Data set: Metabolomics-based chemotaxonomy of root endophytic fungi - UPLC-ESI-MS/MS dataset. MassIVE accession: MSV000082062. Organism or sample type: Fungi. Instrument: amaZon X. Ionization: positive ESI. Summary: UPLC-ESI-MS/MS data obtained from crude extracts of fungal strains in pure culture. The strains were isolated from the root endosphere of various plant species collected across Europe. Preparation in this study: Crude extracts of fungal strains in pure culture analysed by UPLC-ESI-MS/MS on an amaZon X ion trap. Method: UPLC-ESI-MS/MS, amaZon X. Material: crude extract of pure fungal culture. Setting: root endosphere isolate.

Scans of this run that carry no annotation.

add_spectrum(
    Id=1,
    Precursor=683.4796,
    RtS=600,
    peaks=[(666.5825,999),(597.1995,357),(485.1677,342),(598.2045,301),(666.2117,295),(557.1193,287),(602.2140,258),(601.9330,205),(598.4174,200),(611.3783,194),(286.9324,185),(664.2922,178),(418.9836,168),(667.7341,151),(444.9078,141),(386.8342,136),(636.2271,134),(641.2537,127),(646.4281,119),(416.0024,118),(395.8628,116),(412.6783,114),(654.1793,112),(601.2534,111),(535.1473,111),(191.8657,103),(498.0843,101),(523.3030,100)]
)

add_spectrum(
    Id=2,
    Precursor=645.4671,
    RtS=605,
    peaks=[(459.0642,999),(460.0722,236),(627.3112,156),(610.3276,74),(628.2148,56),(628.4458,50)]
)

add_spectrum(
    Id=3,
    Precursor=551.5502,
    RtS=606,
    peaks=[(532.3549,999),(286.9466,896),(408.0306,691),(395.1828,631),(534.0577,612),(424.8973,463),(227.0883,455),(466.2410,391),(533.0583,378),(533.2354,376),(488.1154,375),(383.0847,352),(465.1468,350),(470.8996,349),(298.0844,319),(206.9768,302),(175.1154,301),(342.8974,300),(226.8025,240),(479.4908,220),(248.0844,207),(313.0844,204),(242.9275,199),(252.7715,195),(409.0532,193),(357.0220,193),(350.0218,187),(375.0534,183)]
)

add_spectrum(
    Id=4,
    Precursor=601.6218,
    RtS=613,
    peaks=[(583.2644,999),(584.2659,311),(565.2504,146),(495.2035,120),(477.2133,97),(351.0558,73),(503.2687,64),(521.3115,63),(566.2002,53),(496.2851,42)]
)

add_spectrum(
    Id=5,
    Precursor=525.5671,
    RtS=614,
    peaks=[(507.2002,999),(508.2230,293),(369.1850,163),(489.1418,136),(351.1518,100),(387.0784,84),(413.0230,79),(350.9598,72),(311.0045,69),(349.0699,66),(481.1757,65),(482.2346,60),(463.1702,59),(395.0128,58),(366.9990,52),(370.0254,49),(379.0682,48),(275.0311,46),(377.0413,44),(327.0717,42),(341.0999,42),(363.2067,41)]
)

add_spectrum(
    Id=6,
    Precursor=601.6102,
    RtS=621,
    peaks=[(583.2869,999),(584.2452,252),(565.2568,195),(477.2773,109),(495.2613,88),(521.2496,75),(585.2682,57),(566.3027,55),(503.2076,52),(350.9742,43)]
)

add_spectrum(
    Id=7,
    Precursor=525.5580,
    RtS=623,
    peaks=[(507.2122,999),(508.2269,329),(413.0409,154),(369.1418,143),(509.1063,133),(351.0793,92),(379.0636,92),(489.0958,86),(395.0749,78),(213.1045,70),(367.0358,68),(260.9810,67),(481.1281,67),(292.9959,62),(349.0980,60),(293.9575,60),(254.9429,55),(461.0855,53),(223.0159,52),(396.0265,52),(339.0535,51),(405.2320,49),(340.0431,48),(184.9769,48),(248.9853,47),(377.0511,47),(273.1593,45),(207.9024,44)]
)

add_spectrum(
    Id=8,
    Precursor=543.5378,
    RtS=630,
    peaks=[(525.2489,999),(464.1949,321),(526.1181,253),(507.3113,160),(369.1792,146),(317.0935,133),(465.0771,110),(299.1404,100),(377.0703,97),(508.3144,97),(283.0154,88),(524.7607,85),(341.9597,79),(489.0619,78),(395.9648,73),(369.9619,71),(507.1127,70),(281.1420,67),(429.0964,67),(341.0694,66),(351.2095,64),(291.0921,61),(483.1481,60),(343.1182,59),(384.2720,58),(525.5446,56),(505.6176,55),(524.1178,54)]
)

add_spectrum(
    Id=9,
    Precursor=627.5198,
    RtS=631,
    peaks=[(608.2191,999),(609.2932,264),(611.2029,195),(492.0179,180),(590.0929,179),(606.9917,118),(255.0757,114),(608.6709,110),(610.0581,109),(523.9282,98),(444.9282,95),(455.0871,90),(260.9283,89),(412.9593,86),(582.0688,85),(414.9309,85),(493.1466,80),(591.1531,79),(528.2410,75),(482.1880,74),(419.9736,73),(248.0213,71),(590.2969,71),(565.1709,70),(587.3033,68),(527.1179,67),(545.3370,66),(595.1465,63)]
)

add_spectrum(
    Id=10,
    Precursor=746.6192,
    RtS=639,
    peaks=[(547.1655,999),(548.1435,165),(729.3240,158),(503.0468,118),(459.0769,95),(460.9702,66),(727.3448,57),(442.9979,54),(352.9323,54),(282.9848,43)]
)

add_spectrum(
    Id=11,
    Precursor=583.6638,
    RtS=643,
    peaks=[(495.2318,999),(496.2155,337),(521.2631,236),(427.0815,92),(522.2820,69),(333.0041,64),(245.0026,47),(497.2165,43)]
)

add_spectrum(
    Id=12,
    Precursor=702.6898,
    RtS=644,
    peaks=[(503.0774,999),(686.3328,146),(440.8972,137),(619.7635,136),(504.0788,124),(631.1157,108),(685.4252,104),(267.9280,85),(683.2310,84),(368.8597,79),(676.2467,73),(618.9517,72),(608.2092,71),(431.0268,64),(249.8495,62),(468.7719,61),(267.0847,61),(505.0721,61),(597.2168,60),(562.3032,59),(669.1469,56),(459.7322,55),(601.0846,54),(683.8401,51),(310.8655,51),(414.7155,49),(232.8655,49),(459.0631,49)]
)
